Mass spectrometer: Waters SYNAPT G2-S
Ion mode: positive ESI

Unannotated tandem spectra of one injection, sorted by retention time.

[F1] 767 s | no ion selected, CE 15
strong (>30%): 551.6324 550.6282 133.0859 89.0598
medium (5-30%): 927.6633 767.6003 701.4935 679.5129 587.5488 552.6361 522.5980 495.2658 441.2974 413.2665 365.1359 337.1053 311.2948 310.3104 309.2785 283.2632 282.2798 227.2010 221.1384 196.1444 177.1124 117.0913 105.0701 87.0443

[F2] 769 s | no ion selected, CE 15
strong (>30%): 551.6323 550.6283 133.0862 89.0598
medium (5-30%): 927.6614 767.6008 701.4941 685.4338 679.5123 587.5491 552.6348 522.5970 495.2660 441.2979 413.2666 365.1365 337.1052 311.2942 309.2789 283.2633 282.2788 227.2006 221.1383 196.1448 177.1122 117.0913 105.0698 87.0440

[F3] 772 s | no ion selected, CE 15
strong (>30%): 551.6313 550.6282 283.2635 133.0862 89.0599
medium (5-30%): 767.5996 701.4930 685.4347 679.5121 587.5483 552.6342 522.5974 495.2648 441.2973 413.2667 365.1361 337.1049 312.2983 311.2947 309.2787 282.2798 227.2006 221.1381 196.1446 177.1122 117.0913 105.0701 87.0443

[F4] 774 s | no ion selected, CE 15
strong (>30%): 551.6316 550.6287 283.2631 133.0861 89.0600
medium (5-30%): 927.6623 767.6010 701.4935 679.5125 587.5495 552.6353 522.5974 495.2655 441.2975 413.2658 365.1356 337.1044 311.2945 309.2787 282.2791 255.2316 227.2008 221.1384 196.1445 177.1124 117.0909 105.0702 87.0443

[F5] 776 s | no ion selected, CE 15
strong (>30%): 551.6315 550.6283 133.0860 89.0598
medium (5-30%): 767.6010 701.4944 679.5103 587.5493 552.6359 522.5964 495.2664 441.2972 413.2662 365.1362 337.1050 311.2941 309.2790 283.2632 282.2792 255.2318 227.2003 221.1380 196.1445 177.1121 117.0910 106.0656 105.0698 87.0443

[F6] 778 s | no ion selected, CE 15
strong (>30%): 551.6319 550.6284 133.0860 89.0599
medium (5-30%): 927.6616 767.6019 701.4921 679.5123 587.5482 522.5974 495.2658 441.2973 413.2663 365.1361 337.1048 311.2948 309.2789 283.2631 282.2794 255.2318 227.2013 221.1383 196.1445 184.0736 177.1124 117.0908 105.0703 87.0443

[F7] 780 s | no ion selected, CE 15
strong (>30%): 551.6316 550.6278 283.2629 133.0861 89.0599
medium (5-30%): 927.6616 767.5988 701.4924 679.5115 587.5480 552.6345 522.5961 495.2645 441.2971 413.2657 365.1356 337.1045 311.2943 310.3103 309.2787 282.2794 227.2003 196.1443 184.0734 177.1119 117.0909 105.0702 87.0442

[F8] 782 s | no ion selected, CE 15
strong (>30%): 551.6317 550.6284 133.0860 89.0598
medium (5-30%): 927.6588 767.6010 701.4931 679.5128 587.5488 551.3284 522.5967 495.2654 441.2969 413.2666 365.1368 337.1049 311.2944 309.2787 283.2634 282.2789 227.2006 221.1387 196.1446 184.0734 177.1122 117.0909 105.0700 87.0441

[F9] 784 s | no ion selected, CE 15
strong (>30%): 551.6313 550.6283 283.2629 133.0861 89.0599
medium (5-30%): 767.6006 701.4927 679.5117 587.5483 552.6349 551.3284 522.5962 495.2659 441.2976 413.2661 365.1363 337.1042 311.2944 310.3100 309.2785 282.2794 227.2006 221.1382 184.0734 177.1121 117.0910 105.0702 87.0442

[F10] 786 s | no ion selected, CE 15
strong (>30%): 551.6320 550.6282 283.2631 133.0861 89.0599
medium (5-30%): 927.6624 767.6002 701.4961 679.5120 587.5493 552.6349 522.5974 495.2660 441.2970 413.2667 365.1360 337.1048 311.2942 309.2787 282.2794 227.2006 221.1384 196.1441 184.0732 177.1122 117.0912 105.0702 87.0442

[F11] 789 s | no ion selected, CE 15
strong (>30%): 551.6320 550.6284 133.0861 89.0600
medium (5-30%): 767.6007 679.5106 607.3918 587.5488 552.6359 522.5969 495.2659 441.2980 413.2664 365.1364 337.1045 311.2946 309.2787 283.2633 282.2796 255.2322 227.2007 196.1446 184.0733 177.1120 117.0911 105.0701 95.0858 87.0444

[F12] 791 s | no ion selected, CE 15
strong (>30%): 551.6318 550.6286 133.0862 89.0599
medium (5-30%): 927.6625 767.5999 701.4935 679.5096 552.6341 522.5981 495.2661 441.2977 413.2661 365.1362 337.1050 311.2944 310.3102 309.2791 283.2635 282.2792 255.2322 227.2004 221.1385 184.0735 177.1122 117.0910 105.0700 87.0444

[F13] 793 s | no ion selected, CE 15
strong (>30%): 551.6309 550.6280 133.0860 89.0598
medium (5-30%): 927.6607 767.6001 701.4940 679.5115 552.6359 551.3289 522.5961 495.2654 441.2962 413.2661 365.1360 337.1047 311.2943 310.3098 309.2783 283.2629 282.2787 255.2325 227.2002 221.1384 177.1121 117.0909 105.0700 87.0443

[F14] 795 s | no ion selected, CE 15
strong (>30%): 551.6315 550.6282 133.0861 89.0599
medium (5-30%): 767.6022 701.4950 679.5109 663.4532 552.6358 551.3281 522.5974 495.2654 441.2981 413.2665 365.1363 337.1047 311.2946 309.2791 283.2632 282.2792 255.2319 227.2014 221.1383 177.1122 117.0909 105.0701 95.0858 87.0444
